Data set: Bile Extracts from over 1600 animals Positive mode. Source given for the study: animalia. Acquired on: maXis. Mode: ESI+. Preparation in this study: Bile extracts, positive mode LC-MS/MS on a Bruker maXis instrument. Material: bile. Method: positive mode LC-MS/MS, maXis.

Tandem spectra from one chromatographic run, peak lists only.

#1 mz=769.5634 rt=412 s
mz = np.array([146.982, 184.072, 185.077, 301.137, 493.334, 597.489, 721.479, 758.568, 759.574])
ab = np.array([72, 999, 72, 108, 44, 70, 74, 115, 45])

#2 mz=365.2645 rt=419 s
mz = np.array([153.071, 175.013, 233.033, 247.163, 251.046, 252.008, 252.051, 363.252, 365.268])
ab = np.array([171, 56, 77, 54, 999, 70, 160, 64, 176])

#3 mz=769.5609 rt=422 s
mz = np.array([146.982, 184.073, 185.075, 597.485, 721.480, 758.570, 759.576])
ab = np.array([67, 999, 57, 60, 64, 132, 44])

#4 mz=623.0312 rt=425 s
mz = np.array([184.073, 274.929, 289.945, 331.954, 351.963, 353.956, 354.949, 393.968, 395.971, 413.974, 415.964, 455.989, 475.992, 477.994, 540.006, 541.002, 558.010, 623.030])
ab = np.array([197, 67, 81, 113, 71, 61, 51, 204, 67, 132, 100, 173, 187, 370, 999, 80, 242, 730])

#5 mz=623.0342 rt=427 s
mz = np.array([184.073, 331.960, 351.959, 352.953, 371.968, 373.964, 393.969, 413.973, 415.973, 455.986, 457.977, 475.985, 477.989, 478.988, 540.006, 541.006, 558.016, 623.032])
ab = np.array([139, 87, 75, 62, 59, 77, 215, 191, 108, 246, 77, 119, 388, 63, 999, 152, 303, 882])

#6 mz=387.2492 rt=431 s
mz = np.array([125.001, 129.074, 139.038, 149.139, 184.072, 243.144, 264.266, 269.141, 270.155, 274.190, 277.221, 312.198, 355.216, 387.250])
ab = np.array([15, 10, 9, 9, 102, 8, 9, 21, 18, 9, 11, 11, 24, 999])

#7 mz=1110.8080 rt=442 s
mz = np.array([146.981, 184.074, 575.506, 597.484, 598.460, 598.493, 721.481, 722.481, 723.427, 723.490, 780.552, 781.552, 782.560])
ab = np.array([221, 209, 48, 228, 54, 70, 416, 158, 41, 62, 999, 509, 220])

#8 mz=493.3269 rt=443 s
mz = np.array([104.108, 149.024, 172.989, 184.073, 192.965, 299.124, 407.224, 436.254, 464.367, 493.325])
ab = np.array([30, 11, 10, 219, 12, 12, 11, 10, 16, 999])

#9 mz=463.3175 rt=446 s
mz = np.array([137.043, 140.994, 149.102, 177.155, 184.073, 185.123, 197.019, 208.124, 235.140, 251.139, 261.206, 291.261, 299.065, 346.237, 410.107, 430.389, 461.291, 463.315])
ab = np.array([27, 29, 14, 15, 320, 14, 24, 14, 15, 15, 23, 14, 17, 21, 14, 21, 15, 999])

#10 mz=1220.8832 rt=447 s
mz = np.array([184.074, 597.485, 721.476, 722.480, 780.551, 781.553, 782.562])
ab = np.array([50, 43, 139, 64, 999, 482, 172])

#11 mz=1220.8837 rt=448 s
mz = np.array([184.072, 597.485, 721.477, 722.488, 780.552, 781.555, 782.568, 783.573])
ab = np.array([149, 62, 156, 65, 999, 493, 144, 47])

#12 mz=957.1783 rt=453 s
mz = np.array([149.023, 150.029, 184.074, 205.085, 245.077, 299.121, 417.023, 418.029, 419.025, 489.084, 490.088, 491.082, 492.076, 493.086])
ab = np.array([999, 54, 276, 141, 96, 102, 225, 45, 171, 512, 142, 352, 55, 46])

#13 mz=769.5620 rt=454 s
mz = np.array([146.981, 184.073, 185.077, 597.483, 721.476, 758.570, 759.572])
ab = np.array([67, 999, 53, 64, 86, 130, 82])

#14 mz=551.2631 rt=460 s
mz = np.array([149.025, 157.063, 184.077, 201.057, 203.069, 223.065, 225.043, 285.010, 299.053, 303.021, 346.240, 355.073, 464.234, 465.229, 478.308, 523.271, 549.385, 551.263])
ab = np.array([173, 194, 210, 134, 181, 317, 377, 223, 324, 119, 109, 465, 121, 127, 93, 220, 90, 999])

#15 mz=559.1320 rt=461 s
mz = np.array([149.022, 150.029, 159.080, 160.082, 184.068, 203.072, 204.073, 223.064, 225.048, 226.045, 227.041, 287.002, 299.063, 301.059, 302.057, 357.064, 358.066, 559.132])
ab = np.array([127, 38, 51, 41, 34, 118, 89, 49, 57, 37, 63, 32, 57, 49, 34, 63, 50, 999])

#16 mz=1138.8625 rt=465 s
mz = np.array([146.982, 184.074, 575.502, 597.482, 598.487, 721.479, 722.475, 723.489, 758.569, 759.573, 780.436, 780.553, 781.557, 782.557])
ab = np.array([215, 422, 74, 126, 59, 231, 129, 63, 76, 57, 84, 999, 432, 115])

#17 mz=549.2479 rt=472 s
mz = np.array([184.067, 460.257, 461.265, 462.232, 474.203, 477.264, 478.270, 488.214, 489.224, 490.231, 493.264, 494.233, 503.239, 504.243, 505.250, 521.249, 522.261, 549.246])
ab = np.array([15, 11, 11, 13, 12, 35, 13, 13, 81, 50, 13, 27, 105, 56, 32, 46, 25, 999])

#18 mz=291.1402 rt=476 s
mz = np.array([217.105, 218.124, 223.086, 224.115, 230.093, 230.123, 231.116, 232.121, 236.101, 237.102, 238.110, 240.126, 245.116, 246.121, 247.135, 252.122, 261.129, 282.127])
ab = np.array([204, 212, 115, 289, 292, 131, 472, 235, 103, 127, 600, 227, 999, 158, 243, 841, 288, 118])

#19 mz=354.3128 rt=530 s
mz = np.array([125.002, 143.068, 144.081, 184.071, 185.074, 264.209, 264.270, 265.269, 354.313])
ab = np.array([24, 28, 57, 246, 29, 18, 186, 17, 999])

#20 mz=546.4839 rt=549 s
mz = np.array([99.090, 109.077, 184.076, 251.160, 262.250, 264.261, 297.245, 360.251, 362.281, 394.247, 421.205, 507.323, 512.395, 521.236, 544.276, 544.477, 544.557, 546.480])
ab = np.array([18, 19, 34, 19, 33, 59, 19, 19, 20, 19, 20, 18, 26, 24, 25, 28, 18, 999])

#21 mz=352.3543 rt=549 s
mz = np.array([95.061, 104.110, 168.096, 184.068, 185.076, 264.239, 264.267, 265.271, 267.854, 268.262, 268.297, 280.301, 324.362, 334.347, 350.207, 352.356])
ab = np.array([37, 46, 29, 138, 40, 43, 165, 31, 25, 33, 94, 30, 56, 114, 28, 999])

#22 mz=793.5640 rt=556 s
mz = np.array([146.981, 184.072, 185.073, 599.491, 649.488, 719.460, 723.481, 735.481, 745.462, 749.480, 749.517, 778.522, 779.527, 782.566, 783.579, 790.537, 791.530])
ab = np.array([165, 999, 95, 43, 53, 66, 61, 71, 40, 63, 43, 73, 65, 149, 46, 76, 41])

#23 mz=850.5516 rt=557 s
mz = np.array([146.982, 184.073, 577.526, 595.474, 596.471, 597.462, 599.492, 600.516, 719.454, 720.464, 723.488, 724.495, 778.536, 779.536, 780.540, 782.558, 783.570, 784.573])
ab = np.array([999, 850, 100, 129, 119, 96, 292, 104, 138, 112, 278, 141, 214, 142, 93, 656, 265, 108])

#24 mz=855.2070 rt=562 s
mz = np.array([146.982, 184.075, 355.067, 356.061, 357.065, 359.027, 600.467, 600.507, 671.493, 673.527, 674.543, 675.534, 724.501, 783.573, 795.501, 797.527, 798.526, 855.208])
ab = np.array([235, 222, 72, 69, 107, 66, 57, 64, 71, 122, 61, 60, 55, 137, 54, 128, 63, 999])

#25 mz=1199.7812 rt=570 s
mz = np.array([146.986, 184.075, 645.479, 723.493, 745.470, 778.532, 779.527, 782.563, 783.568, 804.521, 804.557, 805.589, 808.574, 809.576, 810.605, 828.496, 1197.771, 1199.781])
ab = np.array([35, 111, 39, 43, 50, 101, 50, 57, 63, 102, 87, 35, 100, 99, 37, 55, 97, 999])

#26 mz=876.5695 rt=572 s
mz = np.array([146.982, 147.986, 184.073, 603.528, 604.535, 621.477, 625.508, 626.518, 746.487, 749.521, 750.508, 751.515, 804.546, 805.549, 808.487, 808.583, 809.581, 810.569])
ab = np.array([999, 105, 103, 246, 105, 158, 572, 359, 98, 437, 169, 122, 103, 167, 183, 869, 422, 147])

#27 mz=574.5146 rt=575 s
mz = np.array([461.377, 574.518])
ab = np.array([13, 999])

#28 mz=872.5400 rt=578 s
mz = np.array([146.982, 184.075, 599.490, 603.539, 621.484, 622.487, 625.516, 626.515, 745.474, 746.474, 749.509, 802.531, 804.432, 804.552, 805.548, 806.561, 808.588, 809.589])
ab = np.array([999, 122, 113, 140, 560, 248, 418, 89, 470, 94, 407, 98, 137, 576, 399, 152, 723, 139])

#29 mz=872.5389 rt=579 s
mz = np.array([146.980, 184.074, 599.505, 600.508, 603.536, 619.472, 621.488, 622.494, 625.518, 626.524, 745.473, 746.490, 749.503, 804.547, 805.494, 805.563, 806.548, 808.586])
ab = np.array([999, 198, 230, 125, 172, 132, 551, 228, 538, 125, 515, 172, 483, 842, 151, 251, 152, 817])

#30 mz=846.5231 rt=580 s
mz = np.array([146.981, 164.990, 573.485, 574.485, 577.522, 595.472, 596.471, 597.475, 599.501, 719.462, 720.463, 723.490, 724.492, 778.536, 779.541, 780.544, 781.547, 782.565])
ab = np.array([942, 96, 238, 128, 81, 523, 246, 73, 207, 514, 249, 220, 78, 999, 414, 154, 80, 358])
